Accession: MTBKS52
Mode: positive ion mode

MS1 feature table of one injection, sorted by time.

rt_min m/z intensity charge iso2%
4.70 158.015 1.2e1 - -
4.70 100.514 1.0e1 - -
4.71 185.991 1.5e1 - -
4.72 548.029 1.1e1 - -
4.72 371.153 7.1e0 - -
4.73 625.190 2.4e1 - -
4.73 115.972 1.4e1 - -
4.73 111.983 8.0e0 - -
4.74 448.109 4.3e1 - -
4.75 107.075 6.1e0 - -
4.75 113.023 4.1e0 - -
4.76 566.214 4.1e0 - -
4.77 155.008 3.5e1 - -
4.77 186.964 2.5e1 - -
4.77 145.935 8.1e0 - -
4.78 115.967 1.3e1 - -
4.78 117.968 8.1e0 - -
4.79 201.017 2.4e1 - -
4.79 114.976 6.6e0 - -
4.81 130.971 3.2e1 - -
4.81 182.984 2.0e1 - -
4.82 595.179 3.7e1 - -
4.82 624.285 1.8e1 - -
4.83 758.364 1.5e1 - -
4.84 823.225 3.6e1 - -
4.85 678.098 2.5e1 - -
4.85 801.921 1.8e1 - -
4.85 428.577 1.7e1 - -
4.85 829.183 1.4e1 - -
4.85 799.174 1.5e1 - -
4.86 813.187 3.0e1 - -
4.86 195.074 1.2e1 - -
4.86 834.193 1.0e1 - -
4.86 840.647 8.1e0 - -
4.87 1594.336 2.5e1 - -
4.87 1596.349 1.8e1 - -
4.88 648.084 2.7e1 1 -
4.89 798.190 1.5e1 - -
4.90 142.968 9.1e0 - -
4.91 347.088 4.4e1 - -
4.92 185.990 1.4e1 - -
4.93 128.958 4.3e1 - -
4.93 107.076 4.1e0 - -
4.94 207.076 3.0e1 - -
4.94 114.976 1.0e1 - -
4.96 112.019 1.5e1 - -
4.96 273.174 1.7e1 - -
4.97 201.016 2.6e1 - -
4.97 169.980 1.4e1 - -
4.99 111.980 1.2e1 - -
5.00 130.974 3.9e1 - -
5.01 111.026 3.9e1 - -
5.01 700.191 1.6e1 - -
5.01 594.282 3.4e1 - -
5.01 112.022 1.7e1 - -
5.01 112.962 1.1e1 - -
5.02 671.213 3.2e1 - -
5.02 130.970 3.0e1 - -
5.02 102.096 2.7e1 - -
5.03 128.955 3.3e1 - -
5.03 189.095 1.6e1 - -
5.04 111.023 3.5e1 - -
5.04 701.189 2.5e1 - -
5.04 111.524 7.1e0 - -
5.05 155.006 3.7e1 - -
5.05 569.823 1.9e1 - -
5.06 589.208 3.0e1 - -
5.06 112.018 1.7e1 - -
5.06 126.966 6.1e0 - -
5.08 169.987 1.0e1 - -
5.09 145.933 5.5e0 - -
5.10 509.130 1.4e1 - -
5.10 139.995 6.6e0 - -
5.11 111.989 1.6e1 - -
5.11 795.130 4.1e0 - -
5.14 569.198 4.2e1 - -
5.14 802.252 4.2e1 - -
5.14 358.281 1.4e1 - -
5.14 100.512 1.2e1 - -
5.16 773.228 2.6e1 - -
5.16 800.194 1.8e1 - -
5.16 771.717 7.1e0 - -
5.17 186.963 2.7e1 - -
5.17 182.194 8.1e0 - -
5.18 130.969 3.1e1 - -
5.18 112.022 2.2e1 - -
5.18 111.984 1.8e1 - -
5.18 145.935 9.1e0 - -
5.18 155.004 3.4e1 - -
5.18 639.195 2.1e1 - -
5.23 201.017 1.9e1 - -
5.23 191.155 1.5e1 - -
5.23 209.163 1.4e1 - -
5.23 241.895 6.1e0 - -
5.24 130.973 3.1e1 - -
5.24 117.970 7.3e0 - -
5.25 128.955 3.5e1 - -
5.26 115.971 1.4e1 - -
5.26 857.184 1.0e1 - -
5.28 112.960 7.1e0 - -
5.29 155.008 2.9e1 - -
5.29 590.086 2.8e1 - -
5.29 830.206 2.7e1 - -
5.29 629.134 1.2e1 - -
5.29 525.141 3.4e1 - -
5.30 633.092 2.4e1 - -
5.30 115.965 1.1e1 - -
5.30 586.094 5.1e0 - -
5.32 185.991 1.5e1 - -
5.34 130.011 4.1e0 - -
5.35 110.022 1.5e1 - -
5.35 145.959 5.1e0 - -
5.36 172.002 7.1e0 - -
5.36 112.521 6.1e0 - -
5.37 815.213 2.8e1 - -
5.37 186.971 2.3e1 - -
5.37 159.971 1.3e1 - -
5.37 107.080 6.6e0 - -
5.38 182.988 2.8e1 - -
5.40 201.015 2.0e1 - -
5.41 143.964 1.3e1 - -
5.42 107.076 7.1e0 - -
5.42 236.180 5.1e0 - -
5.43 115.968 1.3e1 - -
5.45 155.003 3.6e1 - -
5.45 158.012 1.5e1 - -
5.46 641.220 5.1e0 - -
5.47 100.514 1.3e1 - -
5.47 114.976 1.1e1 - -
5.47 156.973 8.1e0 - -
5.47 100.012 4.2e0 - -
5.49 392.276 1.2e1 - -
5.49 169.981 9.1e0 - -
5.50 128.957 4.3e1 - -
5.50 112.969 1.0e1 - -
5.50 186.964 2.7e1 - -
5.50 112.021 2.5e1 - -
5.51 130.972 4.2e1 - -
5.52 121.120 5.1e0 - -
5.53 745.205 4.0e1 - -
5.53 691.239 2.9e1 - -
5.53 516.166 1.6e1 - -
5.53 714.203 1.5e1 - -
5.54 158.006 1.3e1 - -
5.55 671.211 1.7e1 - -
5.56 847.277 4.1e0 - -
5.56 802.230 3.6e1 1 -
5.56 201.014 2.4e1 - -
5.56 115.972 1.4e1 - -
5.56 169.984 1.2e1 - -
5.56 100.511 1.0e1 - -
5.56 514.171 6.3e0 - -
5.57 715.201 3.1e1 - -
5.57 835.270 1.3e1 - -
5.58 159.968 1.1e1 - -
5.58 114.981 9.6e0 - -
5.62 186.967 3.0e1 - -
5.62 208.953 5.1e0 - -
5.63 111.989 1.7e1 - -
5.63 139.967 1.0e1 - -
5.66 169.978 1.1e1 - -
5.66 236.943 6.1e0 - -
5.67 117.969 7.1e0 - -
5.68 567.179 3.8e1 - -
5.68 159.974 9.1e0 - -
5.68 102.017 8.1e0 - -
5.69 182.985 2.1e1 - -
5.70 128.956 4.4e1 - -
5.70 741.215 3.9e1 - -
5.70 100.512 1.5e1 - -
5.70 107.075 6.6e0 - -
5.70 126.967 6.1e0 - -
5.70 860.189 5.1e0 - -
5.72 102.034 8.1e0 - -
5.72 130.014 6.2e0 - -
5.74 185.990 1.3e1 - -
5.75 772.235 2.5e1 - -
5.75 182.989 2.3e1 - -
5.76 117.940 6.8e0 - -
5.76 458.726 4.1e0 - -
5.77 549.134 1.7e1 - -
5.78 169.989 1.2e1 - -
5.78 110.020 1.6e1 - -
5.80 117.964 6.1e0 - -
5.82 156.972 4.1e0 - -
5.83 558.183 1.9e1 - -
5.83 468.253 6.1e0 - -
5.83 100.512 1.3e1 - -
5.84 169.982 1.2e1 - -
5.85 269.088 2.1e1 - -
5.85 227.031 1.2e1 - -
5.85 1544.233 9.7e0 - -
5.85 107.076 8.1e0 - -
5.88 145.931 1.1e1 - -
5.89 121.032 1.2e1 - -
5.91 237.967 2.6e1 - -
5.91 110.528 4.1e0 - -
5.92 201.016 2.6e1 - -
5.93 185.992 1.5e1 - -
5.93 158.010 1.4e1 - -
5.93 149.951 7.1e0 - -
5.93 102.016 5.1e0 - -
5.94 128.960 4.4e1 - -
5.94 115.968 2.0e1 - -
5.94 111.520 6.1e0 - -
5.96 159.970 7.1e0 - -
5.97 183.986 6.1e0 - -
5.98 130.974 3.9e1 - -
5.99 112.023 2.2e1 - -
5.99 156.014 6.1e0 - -
6.00 111.987 1.8e1 - -
6.00 241.893 1.0e1 - -
6.01 1023.351 8.1e0 - -
6.02 201.017 2.8e1 - -
6.04 143.961 1.1e1 - -
6.05 140.957 4.1e0 - -
6.06 182.986 2.3e1 - -
6.07 155.004 3.4e1 - -
6.07 115.972 1.4e1 - -
6.07 761.196 1.1e1 - -
6.07 153.951 4.1e0 - -
6.08 201.013 2.8e1 - -
6.08 131.973 4.1e0 - -
6.09 182.991 2.6e1 - -
6.09 111.525 9.1e0 - -
6.09 100.014 5.1e0 - -
6.11 100.514 1.5e1 - -
6.11 112.524 6.1e0 - -
6.13 690.236 2.7e1 - -
6.14 112.980 5.1e0 - -
6.15 112.019 1.9e1 - -
6.16 182.988 3.0e1 - -
6.16 169.983 1.4e1 - -
6.16 177.060 5.1e0 - -
6.19 143.966 1.1e1 - -
6.19 142.968 9.1e0 - -
6.20 139.992 1.5e1 - -
6.20 145.937 1.3e1 - -
6.20 151.948 5.1e0 - -
6.21 130.973 4.1e1 - -
6.21 115.966 1.3e1 - -
6.22 186.964 3.7e1 - -
6.22 117.961 8.1e0 - -
6.24 182.990 2.7e1 - -
6.24 110.020 1.8e1 - -
6.25 115.098 4.5e0 - -
6.26 139.996 1.2e1 - -
6.27 331.094 1.2e1 - -
6.27 112.520 5.1e0 - -
6.27 269.149 4.6e0 - -
6.27 689.219 3.9e1 - -
6.27 100.514 1.5e1 - -
6.27 142.969 1.2e1 - -
6.28 201.016 2.3e1 - -
6.28 115.973 1.3e1 - -
6.29 185.991 2.2e1 - -
6.29 100.510 1.3e1 - -
6.29 145.969 7.9e0 - -
6.30 430.144 2.7e1 - -
6.30 399.199 1.3e1 - -
6.30 111.523 7.2e0 - -
6.30 140.997 6.1e0 - -
6.31 186.967 2.2e1 - -
6.31 149.959 9.1e0 - -
6.31 236.938 5.1e0 - -
6.32 161.137 5.4e0 - -
6.33 475.095 4.1e0 - -
6.34 158.001 1.1e1 - -
6.34 114.975 9.7e0 - -
6.34 130.010 8.1e0 - -
6.34 107.073 5.1e0 - -
6.36 102.093 2.7e1 - -
6.37 110.022 2.3e1 - -
6.37 275.883 7.1e0 - -
6.38 102.097 2.8e1 - -
6.38 169.983 1.2e1 - -
6.39 143.963 1.5e1 - -
6.39 778.264 1.3e1 - -
6.39 874.202 1.2e1 - -
6.39 102.019 1.0e1 - -
6.41 145.938 8.1e0 - -
6.42 201.020 2.4e1 - -
6.44 183.981 8.1e0 - -
6.46 419.104 2.9e1 - -
6.48 184.990 8.1e0 - -
6.48 126.963 7.1e0 - -
6.49 102.094 2.6e1 1 -
6.49 185.993 2.0e1 - -
6.49 111.986 1.8e1 - -
6.50 156.976 7.9e0 - -
6.50 100.012 6.1e0 - -
6.52 149.954 6.6e0 - -
6.52 110.523 4.1e0 - -
6.53 140.969 7.1e0 - -
6.54 127.972 4.1e0 - -
6.55 114.973 9.1e0 - -
6.55 130.009 8.1e0 - -
6.55 145.928 7.4e0 - -
6.56 115.970 2.0e1 - -
6.57 110.021 2.0e1 - -
6.60 130.012 5.1e0 - -
6.60 155.003 4.4e1 - -
6.62 111.989 1.9e1 - -
6.63 158.003 1.3e1 - -
6.63 102.016 5.1e0 - -
6.64 111.521 1.1e1 - -
6.65 102.096 2.5e1 - -
6.65 241.895 1.4e1 - -
6.66 137.991 6.1e0 - -
6.67 115.966 1.6e1 - -
6.68 110.021 2.0e1 - -
6.69 186.962 2.9e1 - -
6.69 110.524 4.1e0 - -
6.70 182.990 3.0e1 - -
6.71 171.997 1.0e1 - -
6.71 185.000 6.1e0 - -
6.71 100.510 2.1e1 - -
6.72 130.972 4.4e1 - -
6.72 102.027 6.2e0 - -
6.73 201.014 2.5e1 - -
6.73 159.962 9.7e0 - -
6.73 100.017 4.1e0 - -
6.74 126.965 6.1e0 - -
6.74 127.979 5.1e0 - -
6.75 112.020 3.1e1 - -
6.76 171.156 5.1e0 - -
6.76 145.937 1.0e1 - -
6.77 185.988 2.2e1 - -
6.78 143.964 1.2e1 - -
6.78 112.517 5.1e0 - -
6.79 100.014 7.1e0 - -
6.80 139.992 1.4e1 - -
6.82 130.014 5.1e0 - -
6.82 112.963 1.3e1 - -
6.83 165.992 6.1e0 - -
6.84 201.016 3.3e1 1 -
6.84 158.012 1.0e1 - -
6.84 149.960 8.1e0 - -
6.85 111.986 1.9e1 - -
6.85 117.935 7.0e0 - -
6.85 101.507 5.1e0 - -
6.87 100.510 1.6e1 - -
6.88 102.094 2.5e1 - -
6.88 110.520 4.1e0 - -
6.89 115.971 1.3e1 - -
6.90 110.023 2.6e1 - -
6.90 158.007 1.1e1 - -
6.91 114.973 9.1e0 - -
6.93 185.993 1.5e1 - -
6.93 130.973 4.5e1 - -
6.93 155.005 4.5e1 - -
6.93 208.944 5.1e0 - -
6.94 182.987 2.5e1 - -
6.95 110.023 2.6e1 - -
6.96 159.970 1.6e1 - -
6.96 100.514 1.2e1 - -
6.97 145.936 9.1e0 - -
6.97 111.518 4.1e0 - -
6.98 100.014 5.1e0 - -
6.98 139.995 1.5e1 - -
6.98 138.987 5.1e0 - -
7.01 616.293 8.1e0 - -
7.01 149.954 7.1e0 - -
7.01 110.519 5.1e0 - -
7.01 112.524 5.1e0 - -
7.04 186.967 2.8e1 - -
7.04 139.963 7.1e0 - -
7.04 330.079 2.1e1 - -
7.04 113.020 7.1e0 - -
7.05 103.510 4.1e0 - -
7.06 130.970 4.2e1 - -
7.06 112.021 3.5e1 - -
7.07 142.964 1.3e1 - -
7.07 101.510 4.1e0 - -
7.08 114.973 1.0e1 - -
7.08 117.941 6.1e0 - -
7.08 102.139 5.1e0 - -
7.09 241.890 1.2e1 - -
7.09 155.002 3.8e1 - -
7.09 145.939 9.1e0 - -
7.12 133.105 1.9e1 - -
7.12 585.431 9.6e0 - -
7.13 679.445 3.2e1 - -
7.13 374.299 3.2e1 - -
7.13 307.099 3.1e1 - -
7.13 177.131 2.9e1 - -
7.13 715.373 2.2e1 - -
7.13 107.086 1.7e1 - -
7.13 709.391 1.3e1 - -
7.13 361.289 8.1e0 - -
7.13 549.133 6.1e0 - -
7.14 387.157 2.1e1 - -
7.14 159.123 1.8e1 - -
7.15 186.964 2.7e1 - -
7.16 387.146 9.4e0 - -
7.17 557.163 1.5e1 - -
7.19 142.965 1.0e1 - -
7.20 159.116 1.1e1 - -
7.20 112.520 8.1e0 - -
7.20 693.329 6.1e0 - -
